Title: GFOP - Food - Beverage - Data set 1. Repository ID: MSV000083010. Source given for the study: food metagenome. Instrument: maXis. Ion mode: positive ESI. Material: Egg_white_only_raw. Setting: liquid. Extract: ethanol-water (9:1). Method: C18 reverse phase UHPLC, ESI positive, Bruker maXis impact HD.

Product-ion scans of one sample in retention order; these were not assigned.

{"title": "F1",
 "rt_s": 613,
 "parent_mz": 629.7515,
 "ions": [[493.2932,36],[627.8959,80],[628.1443,73],[629.7455,999]]}

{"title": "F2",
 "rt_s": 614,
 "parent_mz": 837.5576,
 "ions": [[184.0700,82],[185.0732,22],[305.9668,36],[354.2915,28],[387.2898,20],[577.5120,297],[578.5135,107],[579.5155,34],[652.5869,20],[653.5422,298],[654.5447,233],[655.5480,31],[675.5493,37],[702.5566,22],[837.5629,999]]}

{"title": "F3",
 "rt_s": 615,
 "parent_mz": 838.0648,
 "ions": [[109.1018,35],[184.0709,87],[305.9751,44],[575.5145,32],[577.5137,400],[578.5182,187],[653.5438,466],[654.5450,194],[655.5533,47],[675.5447,99],[701.5648,87],[702.5541,33],[834.5114,39],[838.0643,999]]}

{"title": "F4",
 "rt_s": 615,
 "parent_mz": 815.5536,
 "ions": [[120.9617,20],[175.1300,21],[184.0706,447],[185.0753,30],[207.9962,95],[627.5225,36],[629.5416,29],[631.5453,20],[633.5710,51],[673.6038,24],[675.5469,32],[676.5289,18],[812.5243,22],[815.5494,999]]}

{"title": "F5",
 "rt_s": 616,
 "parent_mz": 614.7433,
 "ions": [[215.1365,56],[614.7378,999]]}

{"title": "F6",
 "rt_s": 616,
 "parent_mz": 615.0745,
 "ions": [[614.7347,999],[615.0710,822],[615.4037,652]]}

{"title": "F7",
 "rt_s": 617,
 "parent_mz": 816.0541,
 "ions": [[175.1306,20],[184.0711,349],[207.9927,20],[627.5244,25],[629.5405,37],[631.5599,18],[633.5684,36],[634.5779,15],[673.6060,18],[675.5346,26],[813.6372,24],[814.5134,16],[816.0505,999]]}

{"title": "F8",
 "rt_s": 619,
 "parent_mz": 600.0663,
 "ions": [[284.8109,45],[505.3199,66],[600.0605,999]]}

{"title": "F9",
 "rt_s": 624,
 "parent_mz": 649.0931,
 "ions": [[647.4479,67],[649.0922,999]]}

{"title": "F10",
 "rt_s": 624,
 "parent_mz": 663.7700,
 "ions": [[99.0795,22],[117.0898,27],[284.8140,61],[661.4566,30],[663.7684,999]]}

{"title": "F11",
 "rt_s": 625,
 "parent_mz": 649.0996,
 "ions": [[175.1304,41],[284.8159,47],[649.0920,999]]}

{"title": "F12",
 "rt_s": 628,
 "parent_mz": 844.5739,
 "ions": [[184.0720,18],[186.1312,15],[659.5858,64],[660.5969,22],[675.5403,114],[676.5488,49],[701.5869,24],[702.5690,17],[844.5696,999]]}

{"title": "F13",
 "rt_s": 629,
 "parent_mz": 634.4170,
 "ions": [[284.8081,25],[634.4184,999]]}

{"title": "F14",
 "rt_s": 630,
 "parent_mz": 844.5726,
 "ions": [[175.1289,10],[284.8059,12],[305.9749,19],[397.3542,11],[505.3288,14],[563.3770,17],[659.5902,34],[675.5479,74],[676.5536,32],[701.5645,29],[702.5694,13],[844.5708,999]]}

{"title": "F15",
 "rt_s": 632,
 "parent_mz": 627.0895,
 "ions": [[190.9008,84],[438.2854,53],[446.2862,41],[477.9797,41],[541.9988,129],[623.0231,77],[624.0253,999],[625.0278,116]]}

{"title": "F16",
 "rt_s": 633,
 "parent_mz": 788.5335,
 "ions": [[184.0704,999],[185.0726,74],[339.2849,40],[341.3006,49],[350.2638,51],[603.5281,804],[604.5320,368],[605.5332,77],[785.5834,43]]}

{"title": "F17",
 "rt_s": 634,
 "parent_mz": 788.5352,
 "ions": [[184.0717,999],[185.0740,68],[341.2996,43],[603.5285,788],[604.5300,348],[605.5338,87],[785.5785,43]]}

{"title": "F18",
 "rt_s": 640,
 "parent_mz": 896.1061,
 "ions": [[190.8987,67],[305.9785,70],[727.5789,116],[728.5850,71],[838.8749,52],[839.2119,53],[896.1033,999]]}

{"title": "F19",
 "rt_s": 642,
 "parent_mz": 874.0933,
 "ions": [[190.8996,34],[675.5424,15],[701.5536,15],[702.5650,66],[703.5546,25],[874.0938,999]]}

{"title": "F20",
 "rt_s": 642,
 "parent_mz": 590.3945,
 "ions": [[310.3033,60],[587.5446,311],[588.5387,53],[590.3923,999]]}

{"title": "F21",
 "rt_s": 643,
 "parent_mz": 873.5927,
 "ions": [[157.1034,24],[184.0706,16],[190.8932,21],[419.3083,16],[621.4200,16],[675.5435,19],[680.4523,16],[701.5571,39],[702.5630,54],[703.5596,27],[795.5432,20],[873.5897,999]]}

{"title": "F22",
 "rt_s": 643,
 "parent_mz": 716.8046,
 "ions": [[184.0727,361],[573.4742,69],[574.4884,53],[577.5110,168],[716.8052,999]]}

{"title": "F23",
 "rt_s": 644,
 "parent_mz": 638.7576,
 "ions": [[203.0512,41],[264.2715,37],[635.4105,42],[638.7546,999]]}

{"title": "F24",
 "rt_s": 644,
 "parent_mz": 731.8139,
 "ions": [[121.1010,39],[184.0701,369],[253.2498,35],[337.2693,48],[338.2722,50],[339.2838,132],[591.5256,438],[592.5339,171],[593.5522,37],[625.3786,40],[675.5516,92],[731.8114,999]]}

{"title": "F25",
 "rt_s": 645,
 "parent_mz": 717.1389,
 "ions": [[184.0727,280],[339.2859,42],[573.4813,71],[574.4817,55],[577.5124,95],[717.1359,999]]}

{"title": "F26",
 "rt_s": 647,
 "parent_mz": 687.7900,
 "ions": [[686.4334,57],[687.4549,836],[687.7853,999],[688.1229,635]]}

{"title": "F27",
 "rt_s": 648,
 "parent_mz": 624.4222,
 "ions": [[477.9836,51],[539.9988,115],[558.0089,42],[622.0209,999]]}

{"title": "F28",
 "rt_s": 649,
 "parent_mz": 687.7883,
 "ions": [[190.8978,31],[687.7875,999]]}

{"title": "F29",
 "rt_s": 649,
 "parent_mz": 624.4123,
 "ions": [[477.9832,42],[539.9989,112],[558.0105,40],[622.0208,999]]}

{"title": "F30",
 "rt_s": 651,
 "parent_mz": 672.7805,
 "ions": [[624.4111,53],[672.7750,999]]}

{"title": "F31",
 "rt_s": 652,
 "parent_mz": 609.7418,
 "ions": [[609.4014,999],[609.7407,897],[610.0735,616]]}

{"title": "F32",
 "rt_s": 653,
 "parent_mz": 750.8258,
 "ions": [[164.0076,61],[184.0705,314],[185.0764,77],[750.8240,999]]}

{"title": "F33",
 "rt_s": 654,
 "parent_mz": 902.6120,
 "ions": [[117.0893,23],[389.2436,17],[675.5426,89],[676.5528,36],[902.6111,999]]}

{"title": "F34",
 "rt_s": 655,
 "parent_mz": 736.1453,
 "ions": [[80.9495,54],[591.5261,110],[592.5294,64],[675.5453,182],[676.5528,94],[677.5522,72],[736.1504,999]]}

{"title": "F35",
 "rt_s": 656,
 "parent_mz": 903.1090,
 "ions": [[675.5405,84],[676.5477,39],[903.1113,999]]}

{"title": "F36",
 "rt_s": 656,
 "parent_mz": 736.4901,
 "ions": [[184.0718,33],[592.5159,39],[675.5508,131],[676.5444,73],[697.4473,45],[736.4841,999]]}

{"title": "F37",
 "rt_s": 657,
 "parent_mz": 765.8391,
 "ions": [[164.0061,78],[184.0722,53],[603.5263,76],[623.4921,60],[625.5106,57],[629.5477,55],[701.5657,66],[765.8308,999]]}

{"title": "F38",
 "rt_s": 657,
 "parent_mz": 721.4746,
 "ions": [[184.0714,445],[577.5050,63],[719.4605,56],[719.7170,68],[721.4763,999]]}

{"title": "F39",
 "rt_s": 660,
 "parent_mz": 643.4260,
 "ions": [[643.4246,882],[643.7595,999]]}

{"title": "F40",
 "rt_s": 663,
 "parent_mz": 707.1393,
 "ions": [[706.4957,37],[706.7975,892],[707.1309,999],[707.4650,806]]}

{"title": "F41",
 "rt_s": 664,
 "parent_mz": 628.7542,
 "ions": [[585.5262,68],[628.7466,999]]}

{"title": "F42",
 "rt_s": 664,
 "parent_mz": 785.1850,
 "ions": [[184.0703,441],[207.9915,51],[321.2333,47],[603.5320,191],[604.5315,52],[785.1772,999]]}

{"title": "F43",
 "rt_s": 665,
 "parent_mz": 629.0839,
 "ions": [[627.6548,82],[627.9069,39],[628.4240,40],[628.7495,999],[629.0829,911],[629.3596,227],[629.4173,439],[629.5475,374]]}

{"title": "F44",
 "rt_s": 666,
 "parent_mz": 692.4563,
 "ions": [[188.9040,28],[190.8993,45],[692.4567,999]]}

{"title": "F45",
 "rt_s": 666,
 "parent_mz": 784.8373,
 "ions": [[184.0689,647],[603.5304,149],[727.5862,98],[784.8413,999]]}

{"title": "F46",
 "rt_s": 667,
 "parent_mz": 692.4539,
 "ions": [[190.8962,44],[692.4555,999]]}

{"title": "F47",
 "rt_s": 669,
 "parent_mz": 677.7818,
 "ions": [[674.9476,30],[675.5410,71],[677.7774,999]]}

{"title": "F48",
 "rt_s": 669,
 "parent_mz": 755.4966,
 "ions": [[184.0694,191],[755.4919,999]]}

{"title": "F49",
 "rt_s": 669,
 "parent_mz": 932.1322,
 "ions": [[877.7132,42],[878.7111,26],[932.1271,999]]}

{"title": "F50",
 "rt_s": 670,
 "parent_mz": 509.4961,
 "ions": [[226.2099,158],[227.2173,62],[253.2588,166],[254.2436,999],[255.2457,191],[271.2683,147],[281.2892,91],[282.2749,882],[283.2773,271],[299.2995,151],[300.2979,62],[310.3053,298],[311.3084,52]]}

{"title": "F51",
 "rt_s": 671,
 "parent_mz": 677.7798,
 "ions": [[674.9239,35],[675.1835,36],[675.4376,20],[675.9496,23],[677.7787,999]]}
